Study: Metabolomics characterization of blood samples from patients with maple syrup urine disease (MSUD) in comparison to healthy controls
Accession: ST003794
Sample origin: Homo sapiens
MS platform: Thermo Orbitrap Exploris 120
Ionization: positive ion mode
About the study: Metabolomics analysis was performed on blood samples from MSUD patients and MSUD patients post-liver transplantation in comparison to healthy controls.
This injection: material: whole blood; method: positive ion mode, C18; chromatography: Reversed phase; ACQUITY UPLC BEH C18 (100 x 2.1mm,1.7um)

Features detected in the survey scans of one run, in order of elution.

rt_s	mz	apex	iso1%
436	419.417	8.8e5	-
437	331.208	2.4e6	-
437	282.364	1.2e6	-
437	198.862	1.0e6	-
437	89.071	1.0e6	-
437	282.198	9.0e5	-
437	317.193	1.3e6	-
437	419.294	1.3e6	-
437	388.253	9.8e5	-
437	376.239	8.4e5	-
437	551.354	7.9e5	-
437	435.217	7.8e5	-
438	853.169	9.1e6	75
438	837.194	4.3e6	76
438	266.876	2.1e6	-
438	83.047	2.0e6	-
438	503.106	1.1e6	-
438	92.469	8.2e5	-
438	684.202	1.5e6	-
438	84.078	1.4e6	-
438	481.261	1.0e6	-
438	300.822	8.2e5	-
439	479.309	4.5e6	-
439	165.925	1.9e6	-
439	685.202	1.2e6	-
439	282.272	4.4e6	-
439	212.839	1.8e6	-
439	416.738	1.2e6	-
439	330.753	8.7e5	-
439	838.236	8.5e5	-
439	489.663	7.9e5	-
439	612.181	7.7e5	-
440	80.050	1.5e7	-
440	123.941	7.9e6	-
440	106.951	2.2e6	-
440	389.250	1.4e6	-
440	224.865	9.9e5	-
440	472.700	9.2e5	-
440	100.917	8.3e5	-
440	107.967	8.7e6	-
